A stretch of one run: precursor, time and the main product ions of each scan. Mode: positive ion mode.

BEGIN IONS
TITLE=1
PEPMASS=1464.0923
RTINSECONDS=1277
339.378 1
340.366 1
462.957 2
577.554 47
578.545 73
579.595 44
602.745 1
603.602 55
604.542 100
605.630 56
717.409 11
718.540 42
719.521 46
720.385 21
721.029 2
742.186 2
743.528 7
744.488 59
745.512 68
746.574 30
1100.106 1
1257.989 2
1446.388 2
END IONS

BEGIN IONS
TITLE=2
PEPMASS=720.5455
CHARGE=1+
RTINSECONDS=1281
184.010 28
577.538 11
578.552 19
579.559 100
END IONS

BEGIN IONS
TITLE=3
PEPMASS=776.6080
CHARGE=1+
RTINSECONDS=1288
184.004 100
185.024 26
186.021 10
343.214 1
364.318 4
385.453 2
387.359 2
390.315 7
392.369 7
413.330 2
418.391 1
733.437 1
758.646 4
END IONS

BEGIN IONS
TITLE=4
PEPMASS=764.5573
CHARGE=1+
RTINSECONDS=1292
184.052 6
185.120 2
280.301 3
361.323 2
378.278 100
387.295 50
404.310 9
406.322 2
623.493 2
746.551 14
END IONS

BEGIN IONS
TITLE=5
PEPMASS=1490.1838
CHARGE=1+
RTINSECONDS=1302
504.320 2
505.376 1
720.710 2
743.095 1
744.595 98
745.592 100
746.590 23
758.609 13
759.645 14
760.613 3
770.549 2
830.754 1
926.915 2
927.734 8
928.695 8
929.739 2
1429.350 2
1430.128 4
1431.219 1
END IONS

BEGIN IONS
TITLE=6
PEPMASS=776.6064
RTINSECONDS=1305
184.037 19
185.067 6
186.043 2
294.347 3
385.287 38
392.305 100
758.581 14
END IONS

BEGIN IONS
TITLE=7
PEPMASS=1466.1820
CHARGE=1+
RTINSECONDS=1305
720.631 100
721.656 50
722.673 8
734.650 13
735.692 7
736.730 2
744.605 35
745.689 41
746.658 44
747.466 2
758.688 7
759.682 9
760.683 7
903.641 6
904.693 3
927.184 2
927.904 3
928.784 5
929.729 4
1405.513 3
1406.244 3
1407.200 4
END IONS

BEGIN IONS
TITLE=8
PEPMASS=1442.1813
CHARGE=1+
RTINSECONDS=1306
720.587 100
721.619 100
722.602 17
734.536 14
735.651 16
736.660 3
805.646 1
806.653 2
844.744 1
903.658 9
904.704 10
905.813 2
1381.467 2
1382.173 4
1383.062 2
END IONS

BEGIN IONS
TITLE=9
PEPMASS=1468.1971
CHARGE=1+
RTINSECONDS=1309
720.608 89
721.619 83
722.601 17
734.618 13
735.639 14
736.629 2
746.595 94
747.632 100
748.633 15
760.612 15
761.641 15
762.775 3
806.823 1
844.647 1
845.708 1
871.656 1
902.915 2
903.718 6
904.672 7
905.650 1
929.001 3
929.782 6
930.816 8
931.786 1
1407.433 3
1408.153 7
1409.183 4
END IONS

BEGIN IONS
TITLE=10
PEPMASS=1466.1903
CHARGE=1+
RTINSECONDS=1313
718.995 2
719.946 13
720.623 87
721.660 1
734.535 19
744.448 1
745.816 14
746.632 100
747.509 4
760.576 18
805.811 1
902.853 2
903.704 8
928.493 1
929.612 10
1406.260 2
1407.136 8
END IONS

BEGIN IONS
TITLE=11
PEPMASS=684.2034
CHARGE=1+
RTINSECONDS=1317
91.058 9
147.066 4
149.045 31
167.056 9
207.033 4
209.013 1
221.085 35
223.065 7
225.044 31
227.023 1
239.096 22
266.286 2
267.000 5
281.052 12
285.011 23
295.104 2
299.063 19
324.987 2
341.019 56
342.999 2
344.978 2
355.071 51
359.030 100
400.986 12
415.038 3
418.997 8
429.090 23
475.005 5
489.057 1
END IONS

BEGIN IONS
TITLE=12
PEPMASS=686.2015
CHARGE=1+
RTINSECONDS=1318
91.058 14
149.045 45
151.042 9
167.056 14
221.085 48
222.086 15
223.083 17
225.044 43
226.044 13
227.040 16
239.096 34
240.096 11
241.093 13
281.052 13
285.011 22
286.011 9
287.008 14
299.063 22
300.064 9
301.060 13
341.019 50
342.019 29
343.017 58
355.071 59
356.072 34
357.069 68
359.030 90
360.030 56
361.028 100
400.986 9
402.984 15
420.994 9
429.090 27
430.090 21
431.089 57
477.004 12
END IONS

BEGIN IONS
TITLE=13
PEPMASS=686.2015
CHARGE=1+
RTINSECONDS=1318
207.061 2
221.030 3
222.069 1
266.901 2
269.077 1
281.030 2
283.090 2
297.148 1
341.013 14
342.031 9
343.016 15
355.063 13
356.129 7
357.087 15
429.099 56
430.131 44
431.089 100
445.083 1
446.153 1
447.156 3
491.074 1
653.193 1
END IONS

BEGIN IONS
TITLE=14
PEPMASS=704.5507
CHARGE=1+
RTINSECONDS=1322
95.086 5
96.090 2
97.101 3
109.102 3
111.081 2
111.117 2
112.121 1
121.102 3
122.105 2
123.117 2
135.117 3
136.120 3
137.133 1
139.112 1
150.136 1
163.148 2
164.153 1
184.074 4
248.247 2
265.253 2
266.258 4
266.286 6
267.288 8
268.291 4
284.295 2
313.276 7
314.278 9
315.281 5
339.291 59
340.294 100
341.297 63
364.263 9
365.266 11
366.268 8
391.285 2
439.304 1
END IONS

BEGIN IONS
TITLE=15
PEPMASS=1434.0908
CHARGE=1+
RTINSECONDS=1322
339.372 4
364.199 10
561.510 2
590.200 1
591.550 100
684.544 3
701.671 6
702.536 27
731.360 11
732.448 64
733.075 2
954.598 16
1291.931 1
END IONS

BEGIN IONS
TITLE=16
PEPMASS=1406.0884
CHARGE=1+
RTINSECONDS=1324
311.340 1
312.143 7
339.287 16
340.383 17
341.173 2
364.253 37
365.212 23
366.201 8
378.241 2
392.204 7
422.315 1
462.409 5
463.478 3
561.506 19
562.682 9
563.635 8
684.607 7
685.701 14
686.809 8
702.388 57
703.484 100
704.586 37
797.285 1
921.608 2
924.996 14
925.926 16
926.781 17
941.608 1
952.733 2
953.649 4
955.238 2
1013.959 2
1216.365 2
1264.480 2
1370.049 2
1389.036 1
END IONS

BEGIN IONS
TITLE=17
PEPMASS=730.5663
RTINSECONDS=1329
95.086 3
97.102 2
109.102 1
111.117 1
121.102 3
135.118 2
150.137 2
153.127 1
184.074 4
247.242 2
265.254 2
266.257 2
292.301 3
293.304 6
294.308 2
339.290 61
340.294 100
341.297 58
390.278 11
391.282 15
392.284 9
420.749 1
465.317 1
712.554 2
END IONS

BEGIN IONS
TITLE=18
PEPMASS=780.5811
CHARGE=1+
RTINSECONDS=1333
294.363 3
312.326 1
313.347 1
364.226 3
365.289 4
366.405 1
387.300 27
388.286 49
389.329 31
392.302 68
393.321 100
394.360 51
416.348 3
417.357 2
418.413 2
419.320 3
420.389 1
638.854 2
639.692 14
720.943 1
721.551 7
737.644 3
762.516 41
763.454 2
END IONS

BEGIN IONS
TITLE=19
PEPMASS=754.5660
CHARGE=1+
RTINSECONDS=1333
295.331 2
361.291 18
362.293 26
363.282 22
365.316 3
390.266 9
391.121 1
392.346 70
393.359 100
394.342 52
416.311 2
613.691 9
695.583 3
710.676 1
711.621 2
735.901 4
736.663 34
END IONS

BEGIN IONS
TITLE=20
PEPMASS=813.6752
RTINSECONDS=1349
184.139 100
185.161 33
186.129 3
348.348 1
443.274 2
461.873 2
491.892 1
492.601 2
630.733 2
724.787 2
753.736 7
754.737 11
770.018 5
782.075 3
791.811 1
793.677 3
795.718 24
796.471 2
END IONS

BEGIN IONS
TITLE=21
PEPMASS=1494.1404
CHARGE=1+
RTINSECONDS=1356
95.086 5
103.106 1
109.101 3
111.117 3
171.103 1
184.074 8
225.212 1
253.016 1
255.119 1
265.252 3
266.256 3
267.267 3
308.294 3
339.290 3
340.293 1
341.303 1
361.355 1
505.847 1
518.483 1
605.553 61
606.556 100
607.559 46
609.296 1
631.582 1
727.284 1
883.269 2
980.876 1
1060.825 1
1085.412 2
1397.288 1
1397.573 1
1451.418 1
1453.295 1
1487.324 1
END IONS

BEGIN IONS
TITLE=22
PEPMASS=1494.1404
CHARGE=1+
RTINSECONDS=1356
605.583 81
606.615 100
607.629 45
745.382 10
746.504 54
747.538 79
748.500 27
760.969 1
END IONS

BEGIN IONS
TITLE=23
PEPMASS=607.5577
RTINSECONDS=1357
135.065 13
136.108 7
137.113 6
138.125 7
149.058 10
150.177 3
153.197 2
163.159 6
164.180 7
168.015 4
174.165 3
179.167 4
194.194 3
224.227 4
247.289 12
248.236 17
249.224 14
250.268 6
251.209 3
265.223 65
266.241 86
267.244 49
268.257 25
269.336 8
322.311 12
323.398 9
325.400 7
327.383 3
343.212 3
420.386 3
495.373 20
531.643 3
532.735 6
533.600 13
551.344 100
589.599 11
END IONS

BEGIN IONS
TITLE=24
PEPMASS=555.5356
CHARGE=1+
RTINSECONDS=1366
157.201 1
173.070 2
179.151 2
197.192 2
212.899 2
236.993 2
267.024 2
311.293 2
313.307 17
315.293 2
325.368 1
331.292 1
351.421 2
352.795 1
366.270 2
367.268 2
373.311 2
386.363 2
388.241 2
409.809 1
411.328 1
414.382 2
427.434 1
443.097 3
449.037 3
459.499 2
467.213 3
479.530 1
492.546 2
495.416 2
497.336 2
500.554 2
519.414 5
537.501 100
538.330 6
546.862 3
END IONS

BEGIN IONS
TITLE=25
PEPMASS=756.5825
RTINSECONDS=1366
268.303 2
294.365 1
364.289 84
365.273 100
366.282 48
378.269 4
379.404 2
380.204 1
390.370 2
391.343 21
392.309 71
393.333 70
394.313 21
576.487 1
613.799 1
615.534 56
696.618 1
697.600 2
713.502 7
714.650 1
720.470 2
736.731 1
737.809 9
738.638 57
739.724 1
END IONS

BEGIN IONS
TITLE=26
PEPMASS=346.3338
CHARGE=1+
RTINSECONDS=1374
81.108 8
82.116 3
83.096 6
93.112 4
96.126 4
107.049 4
113.067 3
115.073 2
121.041 17
122.008 3
123.163 3
125.130 3
126.117 2
127.145 4
135.139 24
136.075 5
137.167 4
139.095 3
149.080 13
150.096 2
151.050 2
153.160 3
155.100 3
158.091 6
163.129 5
164.076 3
167.160 2
168.147 2
171.142 2
178.147 2
198.187 2
253.299 8
254.245 51
271.278 12
272.315 100
290.253 3
END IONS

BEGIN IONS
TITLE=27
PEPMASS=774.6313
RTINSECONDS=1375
184.033 100
185.070 19
186.092 6
505.445 2
510.447 1
533.521 2
534.455 3
631.822 2
632.674 2
633.651 15
755.943 2
756.785 6
END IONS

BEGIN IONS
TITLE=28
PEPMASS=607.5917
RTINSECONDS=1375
165.080 1
267.201 1
342.419 4
347.348 2
348.326 1
495.294 11
515.588 1
519.557 1
545.687 1
547.672 2
551.270 100
551.963 2
561.638 2
572.274 5
589.504 11
590.607 8
END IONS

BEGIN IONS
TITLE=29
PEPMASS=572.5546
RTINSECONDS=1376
121.140 7
122.157 4
123.076 7
124.151 3
135.067 12
136.130 7
137.102 8
138.179 5
139.024 3
149.081 11
150.170 7
151.080 4
158.191 8
163.120 5
164.141 3
172.194 5
207.206 5
208.260 5
225.174 49
226.170 43
227.288 4
253.264 3
254.262 26
255.268 29
256.279 4
272.268 94
273.244 100
274.307 11
299.208 23
300.207 23
301.261 5
328.242 13
329.399 19
330.403 4
497.602 12
498.597 3
END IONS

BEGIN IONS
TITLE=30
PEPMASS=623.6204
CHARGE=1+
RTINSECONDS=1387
233.190 4
265.210 3
269.143 2
285.856 2
321.773 2
339.246 3
345.390 4
351.290 2
365.932 2
367.373 4
373.443 2
377.256 3
393.404 2
435.248 2
464.379 3
465.524 4
471.462 2
489.384 3
511.356 30
513.380 5
544.728 3
545.475 4
546.644 4
549.401 3
551.477 4
561.725 4
562.417 2
563.412 8
564.785 4
565.589 62
566.716 32
567.363 100
568.027 3
591.653 3
605.600 33
606.320 5
END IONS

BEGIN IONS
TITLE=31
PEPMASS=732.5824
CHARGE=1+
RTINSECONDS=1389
184.074 4
266.287 3
340.352 2
364.273 91
365.275 100
366.273 40
367.343 27
368.312 39
369.390 21
392.311 5
393.300 5
394.344 1
419.343 2
591.679 4
671.561 1
672.708 1
713.596 43
714.626 37
715.606 1
END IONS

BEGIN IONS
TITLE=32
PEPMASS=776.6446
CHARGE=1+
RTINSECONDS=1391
184.038 100
185.022 26
186.062 11
758.636 2
END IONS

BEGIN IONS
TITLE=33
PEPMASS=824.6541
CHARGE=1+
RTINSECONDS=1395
184.005 100
538.447 2
558.458 2
683.603 92
684.292 2
764.665 4
765.706 6
766.771 1
805.815 3
806.871 8
807.761 1
END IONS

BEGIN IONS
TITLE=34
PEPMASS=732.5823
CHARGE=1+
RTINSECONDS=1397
294.294 2
339.322 15
340.324 20
341.389 9
364.287 12
365.285 15
366.304 6
367.366 3
368.357 6
369.386 4
392.322 56
393.323 80
394.311 40
421.360 2
591.547 100
713.541 15
714.606 17
END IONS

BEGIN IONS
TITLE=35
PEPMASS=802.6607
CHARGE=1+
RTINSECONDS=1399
184.026 100
185.055 26
186.066 8
442.434 2
661.731 4
679.738 1
713.819 1
714.676 2
741.005 1
742.746 2
756.472 1
758.961 2
759.618 22
766.824 3
783.862 4
784.762 14
END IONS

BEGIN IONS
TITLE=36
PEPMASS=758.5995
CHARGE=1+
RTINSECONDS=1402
184.123 2
266.294 4
267.314 5
281.114 3
340.819 2
364.288 75
365.285 100
366.295 52
367.387 3
368.415 5
369.313 3
379.337 1
390.247 15
391.325 20
392.351 11
393.410 34
394.383 52
395.336 34
418.095 1
419.301 2
429.010 3
447.240 2
503.113 2
617.598 90
669.789 1
670.808 1
696.843 1
697.938 2
698.750 2
700.754 1
712.792 2
739.878 17
740.682 62
741.808 2
END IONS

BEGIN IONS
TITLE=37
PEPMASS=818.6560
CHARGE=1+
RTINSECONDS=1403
184.019 100
185.009 26
186.062 8
267.027 1
280.882 1
355.040 8
635.596 1
782.757 2
799.918 5
800.799 8
END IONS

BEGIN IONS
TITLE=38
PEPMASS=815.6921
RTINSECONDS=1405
184.018 100
185.034 23
186.008 8
755.785 1
795.925 1
797.657 32
END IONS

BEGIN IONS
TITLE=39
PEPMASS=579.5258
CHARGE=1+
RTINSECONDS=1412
123.093 8
124.108 4
125.101 5
135.055 18
136.146 6
137.135 9
138.110 5
139.130 4
149.125 12
150.119 6
151.121 11
152.154 4
163.153 7
165.195 10
177.099 4
222.233 7
237.196 7
239.242 52
240.216 39
241.236 5
247.213 24
248.263 29
265.266 100
266.279 95
267.239 12
297.296 3
313.307 25
314.270 28
321.303 17
322.325 18
323.322 3
504.538 14
505.525 4
522.550 4
560.589 3
561.524 4
END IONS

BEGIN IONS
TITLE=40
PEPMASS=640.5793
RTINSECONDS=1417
217.151 4
227.116 4
262.188 5
264.158 8
283.331 9
294.203 4
311.348 6
339.349 31
340.283 83
341.354 30
358.367 4
366.321 5
370.399 5
468.684 4
484.930 6
492.521 5
506.345 5
510.485 4
552.457 4
558.599 4
562.807 4
564.563 6
568.756 6
577.643 4
580.492 13
582.607 7
583.267 6
584.269 5
594.276 5
596.423 6
598.874 4
604.708 10
605.655 67
621.873 5
622.603 100
623.593 84
END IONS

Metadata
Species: Homo sapiens
MS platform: LTQ Orbitrap Velos
Study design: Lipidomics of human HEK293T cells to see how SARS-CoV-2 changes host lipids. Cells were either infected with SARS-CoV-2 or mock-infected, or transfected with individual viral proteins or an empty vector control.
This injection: material: cells; time: 24 h; treatment: mock infection; strain: HEK293T-ACE2
Data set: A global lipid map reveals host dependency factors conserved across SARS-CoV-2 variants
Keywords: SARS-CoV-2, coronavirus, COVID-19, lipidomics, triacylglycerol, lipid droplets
